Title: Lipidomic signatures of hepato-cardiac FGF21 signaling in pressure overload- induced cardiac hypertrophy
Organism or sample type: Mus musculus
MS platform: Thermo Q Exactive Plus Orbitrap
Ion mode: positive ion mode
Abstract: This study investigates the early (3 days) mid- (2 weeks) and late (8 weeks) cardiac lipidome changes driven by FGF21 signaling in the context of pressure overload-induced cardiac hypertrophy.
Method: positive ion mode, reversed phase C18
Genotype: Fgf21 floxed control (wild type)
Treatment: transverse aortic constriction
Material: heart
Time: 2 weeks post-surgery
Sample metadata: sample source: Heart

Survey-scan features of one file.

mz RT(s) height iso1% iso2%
432.259 956 1.3e5 - -
1000.831 958 1.4e6 73 -
1084.866 958 3.0e5 77 -
448.290 958 2.5e5 - -
434.311 958 2.5e5 - -
515.424 958 2.4e5 - -
460.326 958 1.8e5 - -
434.275 958 1.8e5 - -
887.771 960 1.7e6 - -
929.756 960 1.6e6 75 27
1026.848 960 1.2e6 72 -
967.825 960 9.8e5 - -
928.808 960 8.8e5 - -
1022.873 960 2.7e5 - -
1472.963 960 1.3e5 - -
386.253 960 1.3e5 - -
962.816 963 1.2e6 - -
1046.909 963 7.3e5 60 -
936.777 963 6.7e5 - -
792.553 963 1.3e5 - -
532.348 963 1.3e5 - -
518.332 963 1.3e5 - -
156.138 963 1.1e5 - -
839.787 965 7.6e5 - -
988.832 965 2.8e5 - -
450.307 965 2.1e5 - -
341.304 965 1.3e5 - -
930.822 967 9.7e5 - -
932.837 967 8.1e5 - -
415.211 967 5.6e5 - -
579.525 967 4.5e5 - -
473.264 967 4.4e5 - -
537.535 967 3.4e5 - -
300.144 967 3.4e5 - -
313.273 967 2.9e5 - -
332.206 967 2.9e5 - -
680.480 967 2.6e5 - -
432.237 967 2.3e5 - -
502.374 967 1.8e5 - -
422.274 967 1.8e5 - -
246.242 967 1.3e5 - -
998.873 969 1.6e6 72 -
996.866 969 1.3e6 51 -
274.273 969 1.1e6 - -
884.778 969 9.1e5 - -
1010.880 969 6.2e5 62 -
228.105 969 2.9e5 - -
318.191 969 2.0e5 - -
460.290 969 2.0e5 - -
520.348 969 1.9e5 - -
352.305 969 1.9e5 - -
366.248 969 1.6e5 - -
420.259 969 1.5e5 - -
272.185 969 1.5e5 - -
976.805 971 1.5e6 71 -
981.787 971 3.4e5 86 -
424.363 971 1.7e5 - -
879.821 973 1.0e6 - -
406.280 973 3.2e5 - -
462.306 973 2.8e5 - -
394.280 973 1.9e5 - -
464.322 973 1.8e5 - -
957.787 975 8.3e5 67 -
1028.863 975 5.7e5 79 -
983.803 975 5.0e5 - -
492.352 975 1.0e5 - -
1036.925 977 1.6e6 79 -
1048.925 977 7.4e5 68 -
1062.940 977 5.1e5 76 -
239.224 977 1.3e5 - -
964.832 979 1.5e6 - -
935.824 979 1.2e6 - -
734.570 979 1.1e5 - -
892.812 981 1.8e6 - -
879.791 981 1.7e6 - -
960.867 981 1.6e6 72 -
908.863 981 1.2e6 74 -
420.295 981 2.7e5 - -
478.301 981 1.7e5 - -
402.248 981 1.6e5 - -
432.280 981 9.3e4 - -
931.818 983 1.5e6 - -
998.882 983 1.3e6 57 82
986.883 983 1.2e6 69 -
575.503 983 9.5e5 - -
605.551 983 6.4e5 - -
1012.897 983 4.3e5 - -
358.368 983 1.8e5 - -
474.306 983 1.7e5 - -
334.185 983 1.5e5 - -
183.102 983 1.5e5 - -
195.138 983 1.3e5 - -
807.573 983 1.3e5 - -
933.786 985 1.9e6 83 -
884.807 985 1.6e6 - -
1024.925 985 1.6e6 67 -
910.821 985 1.6e6 69 -
1038.941 985 1.0e6 74 -
970.854 985 8.8e5 65 -
959.802 985 6.6e5 - -
390.248 985 2.4e5 - -
492.316 985 1.8e5 - -
458.348 985 1.6e5 - -
386.254 985 1.6e5 - -
446.275 985 1.2e5 - -
1004.863 987 1.9e6 73 -
1030.879 987 8.0e5 74 -
916.813 989 8.9e5 - -
1023.914 989 7.9e5 - -
1050.941 989 4.6e5 76 -
980.838 989 3.8e5 67 -
1064.957 989 3.8e5 - -
458.420 989 8.8e4 - -
1006.878 991 1.6e6 70 -
968.863 991 1.3e6 - -
563.540 991 9.3e5 - -
537.524 991 5.9e5 - -
388.269 994 3.8e5 - -
164.143 994 1.5e5 - -
810.601 994 9.1e4 - -
176.139 994 9.1e4 - -
936.838 996 1.7e6 - -
436.291 996 9.6e4 - -
909.788 998 1.4e6 56 -
935.803 998 1.3e6 67 27
577.519 998 1.2e6 45 -
936.893 998 1.1e6 64 -
603.535 998 1.0e6 39 -
988.899 998 7.4e5 - -
962.882 998 7.0e5 - -
962.823 998 6.3e5 - -
551.503 998 4.4e5 - -
348.238 998 1.8e5 - -
195.123 998 1.3e5 - -
638.656 998 1.2e5 - -
532.385 998 1.1e5 - -
452.322 998 8.2e4 - -
1040.957 1000 1.7e6 76 30
1052.956 1000 8.2e5 78 -
938.850 1000 6.8e5 67 -
1066.972 1000 6.2e5 77 -
961.818 1000 6.2e5 - -
1032.895 1000 5.9e5 75 -
912.837 1000 4.3e5 65 -
430.389 1000 9.5e4 - -
1076.958 1002 2.3e5 78 -
1008.894 1004 8.5e5 69 -
1022.911 1004 4.2e5 - -
888.838 1006 1.8e6 - -
866.817 1006 1.2e6 55 -
914.854 1008 6.4e5 - -
990.884 1008 5.6e5 70 -
940.868 1008 3.9e5 - -
964.869 1010 1.1e6 76 -
990.942 1012 1.5e6 67 -
1054.973 1012 1.5e6 72 -
1068.989 1012 1.3e6 74 24
937.819 1012 7.6e5 65 -
989.851 1012 4.4e5 81 -
360.275 1012 8.9e4 - -
665.460 1012 6.9e4 - -
1042.973 1014 1.8e6 76 28
922.880 1014 1.0e6 61 -
1010.910 1014 9.3e5 72 -
963.835 1014 6.7e5 67 -
964.926 1014 6.2e5 - -
1080.989 1014 1.7e5 72 -
369.351 1014 1.5e5 - -
1095.005 1014 1.0e5 - -
330.264 1014 8.5e4 - -
522.364 1014 8.2e4 - -
187.061 1014 7.2e4 - -
813.685 1014 7.0e4 - -
966.883 1015 4.0e5 69 -
1050.978 1015 1.3e5 - -
1024.962 1015 1.1e5 - -
1034.911 1016 4.6e5 68 -
982.916 1016 1.4e5 - -
1104.989 1017 7.0e4 - -
1008.895 1018 5.4e5 71 -
858.828 1018 2.2e5 - -
1037.930 1018 1.6e5 - -
1078.974 1018 1.5e5 88 -
832.812 1018 2.5e5 - -
652.672 1018 1.2e5 - -
946.880 1020 1.6e6 66 -
920.865 1020 9.5e5 60 -
998.911 1020 5.7e5 - -
984.932 1020 2.5e5 70 -
951.836 1020 1.2e5 - -
972.896 1021 1.8e6 71 -
864.839 1021 1.6e6 - -
916.870 1021 1.4e6 67 20
942.885 1021 6.5e5 71 -
958.917 1021 5.0e5 68 -
894.849 1021 4.2e5 56 -
1000.964 1021 2.6e5 - -
968.900 1021 2.0e5 72 -
978.855 1021 9.0e4 - -
506.369 1021 7.9e4 - -
